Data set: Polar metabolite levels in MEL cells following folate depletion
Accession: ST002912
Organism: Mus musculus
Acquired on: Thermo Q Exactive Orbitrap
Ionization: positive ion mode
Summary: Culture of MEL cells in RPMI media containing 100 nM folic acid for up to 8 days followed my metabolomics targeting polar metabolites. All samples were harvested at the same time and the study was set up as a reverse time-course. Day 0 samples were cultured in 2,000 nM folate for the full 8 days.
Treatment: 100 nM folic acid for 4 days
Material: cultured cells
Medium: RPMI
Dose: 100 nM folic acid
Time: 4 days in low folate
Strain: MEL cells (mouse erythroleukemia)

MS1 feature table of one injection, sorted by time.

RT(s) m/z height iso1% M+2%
802 857.469 1.6e5 - -
802 659.823 1.4e5 - -
804 779.882 1.7e5 - -
804 857.167 1.1e5 - -
804 952.743 6.2e4 - -
804 709.888 5.7e4 - -
804 711.140 5.4e4 - -
805 714.893 5.2e5 - -
805 779.791 2.7e5 - -
805 660.055 6.3e4 - -
805 379.918 5.2e4 - -
807 779.518 4.0e5 - -
807 779.972 1.5e5 - -
807 952.854 6.1e4 - -
808 779.246 1.0e5 - -
808 793.442 6.9e4 - -
810 714.976 4.6e5 - -
810 255.097 4.2e5 - -
810 779.700 3.7e5 - -
811 714.392 2.5e5 - -
811 715.143 1.5e5 - -
811 857.269 1.3e5 72 -
811 714.308 6.7e4 - -
813 857.668 1.5e5 - -
813 991.681 1.2e5 - -
813 933.345 1.1e5 - -
813 202.922 5.2e4 - -
813 991.866 4.9e4 - -
814 171.185 9.0e4 - -
814 144.927 7.3e4 - -
814 952.632 6.5e4 - -
816 793.595 7.9e4 - -
816 991.490 6.5e4 - -
816 216.632 5.2e4 - -
817 167.154 2.2e5 - -
817 933.523 1.6e5 - -
817 881.549 1.3e5 - -
817 933.406 1.1e5 - -
819 857.570 1.6e5 - -
819 793.446 1.2e5 - -
819 991.741 8.3e4 - -
819 952.409 5.3e4 - -
820 933.584 8.5e4 - -
820 933.641 6.8e4 - -
820 256.101 6.2e4 - -
820 708.512 5.2e4 - -
822 779.336 2.2e5 - -
822 933.465 1.2e5 - -
822 991.679 9.9e4 - -
822 881.438 9.8e4 - -
822 881.607 6.7e4 - -
823 793.546 1.3e5 - -
823 835.364 9.7e4 - -
823 881.493 9.4e4 - -
823 217.191 8.2e4 - -
823 539.993 6.0e4 14 -
825 933.286 1.3e5 - -
825 835.518 6.5e4 - -
825 199.091 5.9e4 - -
825 153.051 5.6e4 - -
825 103.955 5.5e4 - -
826 137.103 6.5e5 - -
826 130.086 3.6e5 - -
826 129.139 1.9e5 - -
826 857.570 1.6e5 - -
826 90.095 1.1e5 - -
826 84.081 9.8e4 - -
826 128.071 9.7e4 - -
826 135.088 5.4e4 - -
828 154.124 1.5e5 - -
828 780.064 7.4e4 - -
829 991.617 6.7e4 - -
831 835.205 1.3e5 - -
831 835.310 1.0e5 - -
831 290.123 6.1e4 - -
831 149.013 5.8e4 - -
834 141.139 1.9e5 - -
834 793.544 8.1e4 - -
834 340.248 5.0e4 - -
835 835.259 1.0e5 - -
835 933.524 8.3e4 - -
837 991.616 6.0e4 - -
837 793.444 5.4e4 - -
837 991.805 5.3e4 - -
838 89.107 1.0e5 - -
840 197.017 7.7e4 - -
840 162.929 6.9e4 - -
840 558.002 5.7e4 - -
840 186.944 4.8e4 - -
843 124.041 5.1e4 - -
847 857.267 6.0e4 - -
849 779.881 1.3e5 - -
850 779.790 1.1e5 - -
852 70.065 2.4e5 - -
852 175.042 6.2e4 - -
853 112.112 9.6e4 - -
854 175.126 5.6e5 - -
854 212.212 1.3e5 - -
854 124.041 5.8e4 - -
854 364.136 5.3e4 - -
856 175.108 3.6e5 - -
856 175.181 1.8e5 - -
856 157.108 8.9e4 - -
856 277.179 5.5e4 - -
857 70.065 3.6e5 - -
857 218.186 1.9e5 - -
857 175.043 1.3e5 - -
857 128.101 1.1e5 - -
857 128.082 9.4e4 - -
857 253.096 8.7e4 - -
857 114.055 8.3e4 - -
857 393.194 7.7e4 - -
857 245.222 6.1e4 - -
859 580.956 8.8e4 - -
859 235.057 7.1e4 - -
859 241.065 6.0e4 - -
860 219.109 4.5e5 - -
860 238.115 1.9e5 - -
860 237.196 6.9e4 - -
862 70.065 4.0e5 - -
862 177.123 3.6e5 - -
862 173.103 3.1e5 - -
862 129.113 1.9e5 - -
862 203.223 1.6e5 - -
862 184.130 1.4e5 - -
862 291.640 1.0e5 - -
862 215.223 9.1e4 - -
862 177.119 9.0e4 - -
862 558.986 8.3e4 - -
862 247.176 7.6e4 - -
862 164.067 7.3e4 - -
862 437.345 6.4e4 - -
862 131.118 5.5e4 - -
862 708.510 5.4e4 - -
862 238.180 5.2e4 - -
863 386.206 3.0e5 15 -
863 116.071 3.0e5 - -
863 371.212 2.1e5 - -
863 174.088 1.9e5 - -
863 428.036 1.6e5 - -
863 213.075 1.3e5 - -
863 359.238 1.1e5 8 -
863 175.103 1.0e5 - -
863 207.109 1.0e5 - -
863 237.080 8.3e4 - -
863 156.149 7.8e4 - -
863 464.373 7.0e4 - -
863 175.140 6.8e4 - -
863 252.144 6.0e4 - -
863 175.096 5.5e4 - -
863 74.024 5.4e4 - -
863 381.220 5.1e4 - -
865 184.124 4.8e5 - -
865 158.092 3.9e5 - -
865 219.083 3.2e5 - -
865 175.183 1.8e5 - -
865 175.106 1.6e5 - -
865 175.131 1.5e5 - -
865 186.196 1.3e5 - -
865 131.101 1.0e5 - -
865 391.052 5.3e4 - -
866 175.111 6.3e5 - -
866 112.087 4.8e5 - -
866 138.105 4.6e5 - -
866 145.108 3.4e5 - -
866 146.092 2.1e5 - -
866 175.057 2.0e5 - -
866 714.975 1.4e5 - -
866 148.108 1.3e5 - -
866 254.092 1.2e5 - -
866 175.092 1.1e5 - -
866 175.145 8.2e4 - -
866 91.743 7.3e4 - -
866 292.198 7.1e4 - -
866 148.097 5.8e4 - -
866 213.066 5.4e4 - -
868 175.127 5.9e5 - -
868 184.181 4.0e5 19 -
868 714.559 1.8e5 - -
868 779.518 1.4e5 - -
868 136.103 1.2e5 - -
868 140.126 1.1e5 - -
868 198.104 7.9e4 - -
869 210.196 2.3e5 - -
869 714.809 2.3e5 - -
869 779.611 2.2e5 - -
869 198.112 7.8e4 - -
869 203.183 6.8e4 - -
869 286.117 6.5e4 - -
869 200.128 5.4e4 - -
871 116.107 6.6e4 - -
871 124.040 5.4e4 - -
872 714.893 2.3e5 - -
872 175.042 7.5e4 - -
872 188.176 6.5e4 - -
874 153.051 6.1e4 - -
874 145.170 5.5e4 - -
874 170.117 5.0e4 - -
875 147.162 5.6e4 - -
878 779.608 1.0e5 - -
